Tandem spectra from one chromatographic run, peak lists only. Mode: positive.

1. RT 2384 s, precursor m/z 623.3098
	567.2693:9999
	511.2715:2954
	566.3315:2364
	510.1840:1250
	184.0370:1199
	336.2318:971
	335.1044:912
	435.2543:900
	434.3581:759
	455.2853:605
	337.2144:568
	242.2306:546
	271.3158:529
	272.2940:422

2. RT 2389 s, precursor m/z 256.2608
	238.1850:9999
	239.0619:3718
	196.1432:2479
	220.2023:2296
	213.1846:1404
	214.0545:1146
	221.1519:961
	197.1735:893
	228.2135:853
	199.0221:500
	198.1474:481
	156.1308:468
	210.1283:464
	95.0987:456

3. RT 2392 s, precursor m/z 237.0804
	116.9668:9999
	195.0338:8046
	134.9771:1079
	152.9874:293
	237.0809:242

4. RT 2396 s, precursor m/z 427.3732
	111.0428:9999
	129.0531:6962
	101.0586:4587
	269.2072:630
	147.0638:395
	194.9932:371
	265.0713:351
	263.0557:284
	197.0090:264
	95.0849:262
	210.9876:261
	247.0595:254
	324.3202:226
	228.9986:221

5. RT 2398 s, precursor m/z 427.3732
	269.1279:9999
	287.1351:2768
	128.9584:1193
	409.3807:694
	111.0322:332
	410.2198:330
	141.1299:186
	315.2427:159
	367.3426:147
	391.4043:132
	329.1699:122
	251.2009:118
	369.1984:106

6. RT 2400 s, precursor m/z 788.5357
	603.6068:9999
	513.3983:8822
	184.0017:7948
	770.4606:7851
	485.3323:7577
	327.2202:4958
	728.8595:3969
	647.5452:2910
	765.7921:2500
	612.9786:2489
	771.2789:2395
	729.5890:1625
	745.6284:1610
	299.2766:1374

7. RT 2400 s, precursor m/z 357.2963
	339.3408:9999
	115.0376:7842
	316.8542:6242
	267.9648:2325
	326.8479:2028
	338.3373:1160
	287.0037:978
	227.9225:928
	133.0481:419
	246.1849:337
	181.2336:312
	185.8286:291

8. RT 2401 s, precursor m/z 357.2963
	245.1022:9999
	339.2621:4504
	114.9622:3205
	227.0079:1838
	133.0011:1672
	338.4038:1318
	113.1236:1139
	340.1227:727
	313.0875:403
	269.1838:400
	297.3002:298
	321.3165:261
	179.1709:253
	296.0900:218

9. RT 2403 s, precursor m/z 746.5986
	183.9880:9999
	605.5541:1537
	728.5665:1413
	547.4050:737
	729.6012:536
	185.1096:372
	390.3304:288
	659.2554:246
	463.2979:235
	736.9301:220
	703.5358:213
	482.5397:213
	688.9198:197
	645.4837:186

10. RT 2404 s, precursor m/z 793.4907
	339.2852:9999
	335.2540:8774
	120.9647:7343
	184.0711:2274
	337.2696:2097
	336.0628:1990
	195.0003:1924
	357.2360:1515
	459.2435:1406
	455.2115:1317
	95.0844:1258
	121.0998:989
	467.2541:926
	135.1152:899

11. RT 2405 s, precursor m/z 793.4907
	459.2046:9999
	455.2056:9955
	784.0905:6269
	457.2037:2416
	775.7097:1520
	784.9698:1230
	357.2279:1029
	336.1032:1023
	734.6487:437
	335.2227:421
	754.6479:376
	361.3112:278
	495.1366:250
	507.5038:246

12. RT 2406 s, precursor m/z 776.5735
	758.6492:9999
	184.0690:9335
	591.6887:6908
	759.6631:3435
	767.3381:1903
	536.3096:1543
	652.8082:1328
	665.5166:1167
	689.3842:1144
	463.2012:1108
	635.5645:1090
	503.3508:1087
	498.9328:1071
	768.2745:1030

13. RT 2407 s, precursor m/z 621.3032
	565.2917:9999
	509.2395:1683
	377.1643:454
	591.3008:331
	335.1555:274
	433.1606:237
	453.1237:210
	271.2431:187
	566.1927:149
	321.0598:134
	241.1592:116
	535.3665:111
	363.2452:104

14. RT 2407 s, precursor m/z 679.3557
	184.0709:9999
	185.0752:1999
	186.0748:1122
	251.2372:725
	196.7934:721
	340.0455:707
	361.9788:707
	207.8029:704
	315.2280:668
	227.1035:663
	324.9058:644
	187.1685:637
	180.0630:583
	129.0797:581

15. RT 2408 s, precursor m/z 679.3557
	184.0322:9999
	661.5214:9936
	662.5063:9149
	184.9764:3703
	619.2793:2780
	561.3577:1283
	267.3091:1161
	536.9773:1056
	485.1622:990
	481.2858:976
	594.0640:973
	576.3503:950
	388.1962:884
	626.3173:749

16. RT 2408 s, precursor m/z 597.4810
	311.2542:9999
	597.4788:8861
	313.2700:7978
	95.0844:7031
	121.0997:5034
	119.0842:4714
	91.0533:4570
	135.1151:3877
	93.0689:3642
	109.1001:3635
	133.0996:3498
	105.0688:3444
	131.0839:3064
	107.0841:2386

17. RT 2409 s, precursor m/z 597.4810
	311.2149:9999
	313.1940:7612
	597.4819:2829
	555.2183:1047
	579.5147:861
	314.1825:685
	269.1918:635
	537.1978:551
	213.0399:523
	287.1339:509
	403.2430:493
	201.0379:492
	452.5314:486
	385.2250:469

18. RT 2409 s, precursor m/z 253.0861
	168.9820:9999
	108.9254:4885
	195.0336:3881
	116.9667:3440
	229.9205:2544
	192.9999:2085
	150.9538:2037
	132.9613:1816
	211.0272:1531
	126.9357:1200
	235.2017:878
	239.9162:768
	109.0997:765
	235.1655:727

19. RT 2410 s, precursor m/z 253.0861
	195.0261:9999
	235.2263:7587
	211.0282:7348
	193.0695:3935
	217.2429:2127
	59.0839:2035
	169.0524:1023
	175.0206:779
	151.0900:648
	196.0819:476
	183.1909:460
	197.1600:424
	177.0339:404
	153.1871:381

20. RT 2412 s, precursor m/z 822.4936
	822.4919:9999
	604.3278:4748
	386.1636:4716
	184.0711:855
	219.1713:452
	639.4882:250
	343.1595:93
	763.4764:74
	202.0372:64
	146.9791:61

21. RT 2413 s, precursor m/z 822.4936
	604.3431:9999
	386.1566:3420
	763.6624:937
	804.6780:414
	605.3682:252
	735.7750:145
	387.2068:136
	183.9915:125
	792.8611:114
	639.4720:104

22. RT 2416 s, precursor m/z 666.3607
	621.3020:9999
	184.0709:5991
	509.1791:4609
	565.2428:1512
	279.1115:1030
	453.1185:834
	335.1723:833
	433.1490:753
	271.2030:646
	223.0483:498
	311.2903:442
	542.4813:382
	215.1396:265
	377.0891:230

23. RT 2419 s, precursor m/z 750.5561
	183.9785:9999
	732.6704:845
	390.3674:384
	184.9602:378
	565.3566:350
	692.5526:348
	691.3774:297
	706.0217:257
	364.2463:210
	652.7533:203
	689.6044:197
	644.6084:193
	609.5641:175
	714.8021:163

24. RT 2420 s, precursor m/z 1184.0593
	1166.4602:9999
	1127.3799:3770
	1096.6616:3663
	1171.6945:3402
	1121.4449:3336
	892.6191:3252
	603.0264:2969
	1139.8518:2749
	1043.7900:2718
	594.6012:2578
	647.2642:2568
	1147.4890:2348
	1021.4766:2206
	621.1965:2052

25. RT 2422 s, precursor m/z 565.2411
	509.3071:9999
	547.4415:1229
	535.1800:862
	371.0820:572
	548.3604:498
	453.2443:460
	363.2241:431
	546.7041:323
	335.2002:304
	377.2319:283
	510.1241:265
	307.0371:248
	479.2174:227
	279.1291:186

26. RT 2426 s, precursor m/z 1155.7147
	1099.5155:9999
	1137.7950:2837
	1150.0493:2597
	1128.4391:2052
	1081.4215:1532
	847.7539:1326
	1142.3258:1322
	758.8914:1211
	1068.5306:1199
	1096.6650:1185
	995.0491:998
	1012.5581:959
	1100.6979:925
	1055.6211:840

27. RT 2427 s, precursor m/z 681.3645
	663.6907:9999
	621.2581:8708
	636.3130:6820
	672.8339:6724
	558.5099:5356
	663.0641:5044
	639.3472:4303
	596.4120:3840
	403.3811:3725
	645.1332:3577
	664.3210:3522
	654.0199:3384
	625.5099:3224
	368.9629:3063

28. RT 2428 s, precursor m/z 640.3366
	622.3444:9999
	516.4196:6412
	623.3174:5456
	584.4014:4982
	609.6098:4044
	583.5330:3895
	596.2800:3191
	558.8146:2784
	283.3190:2688
	624.2116:2432
	542.5461:2094
	605.4525:2035
	415.4049:1959
	518.4802:1946

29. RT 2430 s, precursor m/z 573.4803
	573.4811:9999
	95.0845:9291
	121.0998:6059
	109.0999:5434
	135.1153:4545
	123.1154:4294
	93.0689:3383
	107.0844:3134
	149.1305:2369
	97.1003:2265
	137.1306:1896
	133.0994:1675
	147.1150:1571
	161.1305:1417

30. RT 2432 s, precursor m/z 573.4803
	311.1567:9999
	555.4178:6726
	319.2607:5259
	556.2870:4910
	499.4483:3755
	337.2690:2747
	317.2993:2515
	514.5524:2049
	515.4141:2032
	291.1992:1973
	518.2442:1969
	517.5146:1590
	538.2120:1552
	161.1635:1431

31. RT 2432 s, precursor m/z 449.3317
	409.7822:9999
	393.0803:8682
	337.0193:7548
	109.0751:4840
	116.9667:4203
	346.7239:3573
	378.1403:3542
	189.1260:3349
	214.9279:3212
	377.2715:2987
	180.0815:2985
	317.8228:2980
	228.1777:2768

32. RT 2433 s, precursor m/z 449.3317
	431.3260:9999
	393.1544:7846
	432.3347:2803
	389.3382:2076
	391.2462:1813
	440.4036:1575
	404.3540:1357
	407.4902:977
	336.6923:828
	295.0015:789
	261.2224:712
	393.9078:688
	345.9058:593
	426.3506:585

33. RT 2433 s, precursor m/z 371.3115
	195.0335:9999
	116.9666:1481
	329.0031:1016
	310.9926:983
	268.9463:783
	353.0399:431
	129.0531:331
	111.0428:314
	159.0130:259
	192.8949:207
	118.9823:177
	161.0287:159
	294.9973:154
	252.9521:146

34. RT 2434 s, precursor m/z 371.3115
	259.1291:9999
	328.9134:3686
	241.1667:2690
	128.9798:2494
	355.0822:2091
	146.9485:1910
	353.1465:1346
	194.9617:677
	311.0474:490
	354.2155:444
	295.0050:413
	111.0792:253
	330.1139:242
	326.8896:225

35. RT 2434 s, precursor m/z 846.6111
	184.0710:9999
	265.2696:2568
	264.2652:2553
	663.4885:1492
	439.0321:593
	567.4794:577
	417.7526:574
	208.2187:572
	228.8307:559
	377.9668:553
	143.8631:552
	148.8238:521
	263.1100:498
	197.1733:482

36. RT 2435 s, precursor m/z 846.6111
	661.6954:9999
	787.5375:8129
	828.6401:3005
	504.6089:2673
	521.6213:2436
	759.5981:2195
	522.5977:2075
	503.4986:1628
	663.5061:1503
	761.5171:1421
	721.0887:1276
	760.4069:1229
	733.4170:1115
	627.7081:1110

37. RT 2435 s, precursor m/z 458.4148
	174.1467:9999
	458.4146:7494
	325.3062:5556
	116.1056:1522
	98.0954:820
	156.1363:803
	440.4029:250
	192.1566:182

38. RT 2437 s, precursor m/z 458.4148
	325.3900:9999
	174.1199:5239
	441.3992:3537
	440.3775:1540
	326.3637:580
	156.1634:490
	400.2511:413
	402.1021:291
	449.6991:283
	397.7439:232
	403.2978:228
	369.1591:197
	416.4326:190
	344.2687:172

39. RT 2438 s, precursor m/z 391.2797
	279.1315:9999
	148.9292:8651
	261.0084:2690
	113.0366:2629
	166.9537:1737
	373.3236:568
	251.0402:251
	374.1136:160
	363.4028:101
	382.3618:101

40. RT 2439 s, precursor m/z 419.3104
	275.0621:9999
	127.0460:4270
	293.1472:3137
	148.9640:1087
	85.0844:821
	401.2334:468
	289.1009:397
	261.1297:333
	141.1435:240
	402.1638:157
	265.2665:114
	113.0291:108

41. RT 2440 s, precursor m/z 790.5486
	605.5341:9999
	731.4517:5195
	649.5424:4943
	184.0336:2060
	772.5944:1728
	746.9192:1025
	607.5242:982
	732.4058:954
	620.4478:953
	692.6737:927
	591.5674:924
	773.5417:768
	606.4045:763
	747.6471:650

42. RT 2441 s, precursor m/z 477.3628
	460.3531:9999
	459.2611:8935
	417.0943:2076
	468.7116:2004
	419.4317:1877
	441.3177:1091
	361.7345:1083
	255.1725:1080
	348.9881:1017
	364.2794:965
	369.1732:964
	433.3148:957
	395.3477:889
	323.2092:846

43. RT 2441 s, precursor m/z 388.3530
	122.0950:9999
	105.0687:9535
	388.3529:7699
	284.2911:322
	95.0845:240
	109.1001:157
	296.3269:128

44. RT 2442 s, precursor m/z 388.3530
	122.0253:9999
	105.0699:5514
	371.2136:4598
	370.3324:1297
	344.1781:352
	103.1076:286
	267.1984:238
	353.2877:203
	327.3724:165
	273.1996:153
	228.1764:147
	346.9758:138
	343.2331:111
	147.1937:111

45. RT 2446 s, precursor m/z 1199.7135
	1181.7349:9999
	885.9698:1648
	886.7809:1359
	1182.4470:1017
	1169.4379:720
	1155.6823:683
	543.5859:617
	1002.3104:607
	724.4502:587
	996.8696:545
	646.4662:485
	1063.8843:461
	815.9072:425
	536.5526:386

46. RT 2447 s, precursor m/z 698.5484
	264.2653:9999
	146.9799:2546
	252.2654:1903
	515.3996:1221
	493.4190:1097
	518.4860:970
	282.2758:874
	520.5020:397
	184.0709:377
	506.4866:315
	639.3917:311
	272.2552:306
	536.4951:282
	266.2811:214

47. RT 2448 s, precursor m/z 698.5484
	518.5483:9999
	639.4782:6782
	536.6285:4162
	520.5682:1153
	515.4791:1030
	264.3123:499
	506.5454:390
	640.4810:318
	600.6537:313
	272.2870:274
	519.5016:266
	680.3676:226
	681.2664:217
	493.4975:173

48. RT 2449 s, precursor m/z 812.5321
	725.4960:9999
	605.6689:9047
	756.4250:7865
	207.9392:6406
	714.5933:5434
	812.5442:4958
	753.6324:4545
	627.5950:4433
	794.7144:2402
	629.5930:825
	183.9778:815
	766.5516:804
	645.7575:801
	454.1320:793

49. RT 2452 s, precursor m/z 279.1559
	205.0204:9999
	149.0351:4045
	261.1934:3645
	167.0805:2162
	251.2038:1139
	243.1527:821
	218.8497:812
	252.1819:707
	262.1700:597
	258.1719:551
	139.0335:466
	153.1259:464
	161.1264:352
	223.0673:261

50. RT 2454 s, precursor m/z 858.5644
	771.6530:9999
	840.6885:6820
	184.0903:6634
	673.6437:4744
	841.5055:3496
	823.0273:3195
	799.5018:3027
	704.5824:2831
	576.3055:2732
	797.5706:2288
	792.4603:2283
	773.2802:2177
	822.4075:2014
	815.4453:1789

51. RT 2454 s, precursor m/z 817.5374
	184.0707:9999
	313.2700:6977
	505.2253:5107
	407.2499:4853
	385.2685:4765
	120.9647:4106
	433.2266:3232
	283.0156:2306
	185.0748:1196
	195.0010:808
	311.2532:764
	507.2512:643
	262.8259:580
	702.4236:575

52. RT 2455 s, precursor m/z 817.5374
	505.2315:9999
	817.5380:3645
	799.6262:2368
	433.2980:2328
	507.3322:1509
	283.0330:832
	632.6547:650
	479.3257:617
	732.4840:590
	313.2338:511
	431.2335:478
	698.6932:464
	715.4330:425
	758.8860:411

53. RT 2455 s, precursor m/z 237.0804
	116.9667:9999
	195.0335:8334
	134.9769:1139
	152.9873:313
	237.0807:255

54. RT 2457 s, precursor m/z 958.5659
	940.6366:9999
	815.6024:9296
	227.1884:7987
	941.6637:7141
	838.1134:6916
	255.3195:6548
	871.5616:5699
	612.5287:5402
	873.5759:5225
	899.3790:5115
	949.7744:4863
	824.5670:4311
	736.2903:4287
	459.2731:3860

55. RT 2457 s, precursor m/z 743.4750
	285.2390:9999
	120.9647:9735
	339.2851:9491
	313.2700:6440
	184.0710:6401
	311.2544:6293
	195.0005:1980
	405.1959:1260
	95.0845:1258
	109.0999:1200
	459.2425:1032
	431.2117:894
	97.1001:731
	229.2134:666

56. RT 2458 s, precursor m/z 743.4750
	459.2355:9999
	405.1982:6738
	431.2361:5898
	433.2210:5678
	725.5092:1689
	683.4500:1158
	684.5645:775
	285.2597:570
	602.6057:446
	724.8673:438
	339.3298:399
	184.1839:349
	311.1324:294
	333.1809:227

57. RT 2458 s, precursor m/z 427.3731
	111.0428:9999
	129.0531:7572
	101.0586:5781
	269.2079:827
	165.0885:797
	147.0630:655
	150.9245:193
	393.9459:189
	98.0889:182
	128.9529:180
	145.8176:175
	97.0292:173

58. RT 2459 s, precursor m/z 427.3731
	269.1539:9999
	287.1697:2417
	128.9859:1263
	409.3906:875
	410.3207:428
	111.0045:378
	369.1481:194
	251.2490:166
	367.2726:124
	392.3702:109
	101.0952:105
	315.2227:103

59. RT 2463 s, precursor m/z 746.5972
	184.0198:9999
	605.6160:2480
	729.5883:1380
	728.5902:1373
	746.5867:973
	364.2682:464
	547.4388:452
	383.2545:371
	688.5087:258
	185.0507:200
	686.4580:195
	310.3176:184
	703.5955:181
	561.6583:179

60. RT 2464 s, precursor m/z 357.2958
	316.8542:9999
	115.0376:9821
	287.0031:9800
	267.9640:3278
	268.9929:2863
	326.8489:2784
	285.0071:1947
	227.9224:1603
	286.0060:1392
	288.0056:1045
	317.8578:634
	298.8445:575
	237.9169:528
	269.9920:461

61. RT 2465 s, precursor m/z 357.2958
	245.2133:9999
	115.0657:4289
	339.2638:2920
	227.1819:1898
	133.0416:1526
	113.1397:1042
	269.0758:936
	340.2418:915
	267.0255:485
	244.2566:458
	297.1779:350
	283.2634:329
	301.2432:318
	313.3453:304

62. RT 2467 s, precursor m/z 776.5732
	183.9983:9999
	758.6769:7929
	591.6956:2021
	689.5267:1465
	768.3832:1266
	717.6112:1170
	759.6006:1067
	744.5533:1019
	522.1306:863
	524.3879:748
	260.9769:629
	185.1526:614
	703.5168:528
	635.9164:511

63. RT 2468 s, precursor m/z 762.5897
	183.9438:9999
	577.5299:9545
	744.5989:8881
	745.4908:1344
	621.5812:1239
	185.0416:834
	706.2089:587
	704.4592:368
	702.4413:345
	523.5529:337
	498.4498:321
	726.9585:306
	590.5529:300
	719.5402:281

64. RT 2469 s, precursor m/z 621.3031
	621.3024:9999
	509.1786:3032
	433.1489:2610
	271.2023:1774
	279.1111:1647
	453.1176:1394
	335.1731:1172
	223.0491:1143
	215.1403:1020
	377.0878:458
	565.2412:413
	213.1609:362
	159.0785:348
	243.1714:317

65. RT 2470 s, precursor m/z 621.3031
	565.2205:9999
	621.3036:5117
	509.1819:3798
	335.2386:1774
	433.1457:1429
	271.1444:1423
	241.1667:701
	279.0409:556
	453.2017:490
	215.0378:310
	565.9050:308
	377.1256:287
	603.4323:183
	243.1271:146

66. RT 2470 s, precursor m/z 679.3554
	184.0709:9999
	185.0742:2866
	186.0752:1988
	652.6960:415
	460.7028:411
	572.3298:410
	301.2573:388
	343.8126:339
	367.8585:318
	434.7906:305
	102.1189:297
	240.1869:290
	106.0787:275

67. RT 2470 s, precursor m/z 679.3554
	662.3960:9999
	661.4773:7831
	184.0637:7402
	627.5726:1950
	633.3074:1760
	186.0920:1691
	401.2592:1589
	647.5103:1492
	621.4952:1426
	649.4858:1157
	185.0858:1148
	292.2405:1124
	660.3073:1066
	309.2456:1063

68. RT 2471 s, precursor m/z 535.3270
	423.2032:9999
	479.2645:2368
	367.1415:1193
	535.3251:189

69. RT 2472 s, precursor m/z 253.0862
	168.9818:9999
	108.9252:4548
	195.0333:4008
	116.9666:3203
	229.9208:3188
	132.9613:1891
	150.9538:1680
	211.0275:1520
	192.9999:1394
	126.9357:1205
	239.9164:996
	235.2007:732
	150.9720:699
	235.1639:690

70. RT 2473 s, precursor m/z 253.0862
	194.9396:9999
	235.1739:6625
	210.9666:5551
	192.9501:3808
	217.1294:1263
	137.1265:484
	236.1660:475
	177.0197:466
	207.1007:440
	197.1487:430
	225.1921:359
	175.0431:357
	195.9270:324
	179.1559:283

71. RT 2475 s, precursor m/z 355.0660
	266.9206:9999
	337.2609:2440
	103.0018:2335
	175.0823:1659
	338.1555:1085
	336.2677:1003
	255.0896:987
	285.0232:810
	268.0083:596
	176.1519:511
	338.9534:431
	299.3549:402
	199.2535:370
	109.0592:359

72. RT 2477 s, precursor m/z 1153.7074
	1136.1594:9999
	1081.7169:6244
	1122.4877:3889
	309.1972:3742
	533.5112:3696
	1048.8033:3613
	561.5470:3081
	1095.7234:3027
	773.8654:3012
	785.6189:2986
	878.4851:2946
	1144.6587:2280
	1135.2070:2143
	494.0836:1994

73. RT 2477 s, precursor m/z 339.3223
	95.0845:9999
	109.0999:7037
	97.1001:4767
	123.1154:3754
	111.1155:2650
	137.1308:1642
	267.2647:1372
	135.1151:789
	121.0995:704
	249.2542:699
	151.1460:677
	149.1306:592
	125.1307:439
	165.1618:401

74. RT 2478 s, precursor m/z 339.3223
	267.2357:9999
	249.2717:1321
	97.1350:696
	111.0794:579
	137.0495:533
	265.2417:513
	123.0574:455
	109.0509:439
	151.0763:363
	322.3461:356
	95.0596:331
	321.2080:303
	247.2226:273
	153.1215:241

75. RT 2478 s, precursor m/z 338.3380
	321.3232:9999
	303.3694:4004
	282.3358:737
	268.1579:630
	226.2369:371
	149.1871:348
	240.1902:344
	254.3195:301
	198.2324:249
	184.2196:245
	97.0323:229
	261.1559:201
	156.1643:188
	212.1948:185

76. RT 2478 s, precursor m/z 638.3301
	582.2380:9999
	526.1762:3137
	581.2349:1315
	525.1718:1117
	393.0797:1035
	394.0839:694
	337.0178:535
	311.2906:373
	338.0237:339
	283.2620:337
	184.0704:326
	470.1115:230
	293.9509:180
	598.6976:171

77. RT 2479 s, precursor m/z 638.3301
	582.2082:9999
	621.3392:2252
	581.1526:1902
	620.4741:877
	582.9288:427
	629.0963:358
	578.2415:294
	283.1989:254
	629.9299:229
	577.2479:201
	575.5984:197
	526.1291:189
	619.4631:186
	553.2194:184

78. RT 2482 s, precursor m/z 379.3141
	361.1917:9999
	362.1262:4162
	319.2072:3030
	179.1231:1353
	249.2584:1313
	321.2569:1180
	259.2039:1081
	343.3434:1024
	335.1303:998
	337.2897:904
	333.2649:765
	209.0783:663
	281.3460:604
	267.2114:556

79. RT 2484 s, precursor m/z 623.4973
	184.0710:9999
	623.4964:4342
	339.2853:1909
	185.0747:1545
	337.2696:1542
	511.1837:1184
	95.0846:911
	121.0999:851
	119.0843:650
	109.1000:609
	435.1519:552
	135.1157:505
	336.1768:499
	280.1154:482

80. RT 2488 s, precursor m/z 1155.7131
	1099.5204:9999
	954.8770:5273
	843.5789:5171
	1137.7065:4971
	823.6844:3762
	827.5150:3492
	717.5421:3427
	1136.9170:3424
	976.9156:3247
	1070.9701:3162
	951.3915:2889
	421.9741:2878
	873.4153:2870
	1138.5317:2861

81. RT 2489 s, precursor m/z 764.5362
	623.5162:9999
	746.7091:7026
	579.6428:4397
	184.0739:4130
	747.5479:2296
	437.2513:1455
	745.9891:1344
	463.3350:1301
	185.1249:1227
	578.5989:1180
	577.6210:1154
	435.2034:1148
	721.6116:1136
	705.4816:1088

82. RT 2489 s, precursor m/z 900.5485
	184.0710:9999
	815.4675:3326
	286.9905:870
	240.7919:827
	621.2928:704
	721.4553:692
	392.6747:604
	272.3102:584

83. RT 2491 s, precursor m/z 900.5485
	815.4786:9999
	882.7552:9077
	813.6245:3240
	780.6287:2784
	883.6115:2768
	640.4633:2348
	715.7023:2202
	784.7965:2198
	841.1200:2180
	842.4781:2020
	618.3337:1822
	798.7225:1766
	646.0230:1735
	617.2910:1678

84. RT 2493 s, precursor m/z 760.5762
	183.9707:9999
	742.5575:4907
	522.2929:1689
	496.3418:767
	619.4835:693
	575.5167:688
	743.5410:414
	504.3367:304
	701.4471:239
	184.8924:238
	505.1552:231
	281.0607:210
	283.1200:168
	606.5378:166

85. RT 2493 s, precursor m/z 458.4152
	325.3066:9999
	458.4152:9394
	174.1469:3523
	156.1365:651
	440.4050:488
	116.1058:133
	98.0955:131
	95.0847:128

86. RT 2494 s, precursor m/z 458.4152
	325.2659:9999
	174.1261:1022
	441.2606:605
	440.3770:594
	326.2982:205
	156.1555:111

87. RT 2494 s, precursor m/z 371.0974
	195.0336:9999
	355.0657:3962
	285.0063:3110
	116.9667:1332
	329.0031:967
	310.9931:963
	266.9958:750
	268.9465:710
	353.0399:411
	129.0532:301
	111.0427:297
	159.0131:269
	192.8949:195
	161.0284:190

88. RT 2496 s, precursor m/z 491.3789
	473.4306:9999
	474.3429:5268
	431.0636:4814
	270.1211:2159
	456.2643:2004
	446.3036:1683
	407.3704:1644
	448.2968:1373
	447.4230:1296
	433.2048:1251
	483.4995:1244
	419.3408:1227
	462.0565:1194
	396.3504:1034

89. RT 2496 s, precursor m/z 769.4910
	311.2545:9999
	339.2851:9599
	120.9647:6235
	184.0710:2964
	431.2112:1803
	459.2427:1506
	195.0005:1095
	121.0997:711
	333.2362:710
	135.1151:687
	95.0845:651
	361.2673:641
	109.1001:527
	185.0748:495

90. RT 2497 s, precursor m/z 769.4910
	459.2757:9999
	431.2517:8734
	751.6154:1120
	339.2997:882
	710.5811:776
	311.3294:477
	709.7544:295
	333.3102:233
	184.0689:222
	441.3321:144
	485.2033:141
	361.4030:138
	709.0355:136
	460.1654:124

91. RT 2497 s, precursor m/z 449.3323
	409.7845:9999
	393.0826:9433
	358.8937:6059
	260.9901:6043
	337.0206:5910
	405.2184:4931
	255.0023:4611
	142.1037:3580
	139.9901:3505
	345.8062:3363
	393.7608:3347
	368.8590:3234
	141.0601:3187
	184.1535:3151

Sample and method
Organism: Homo sapiens
MS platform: LTQ Orbitrap Velos
Sample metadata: strain: Calu-3; time: 24 h; treatment: mock infection; extract: MPLEx chloroform/methanol, organic phase (lipids); method: lipidomics LC-MS/MS, positive mode, C18 column, LTQ Orbitrap Velos; material: cultured lung cells, lipid extract
Project: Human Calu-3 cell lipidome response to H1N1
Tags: omics, lipidomics, H7N9
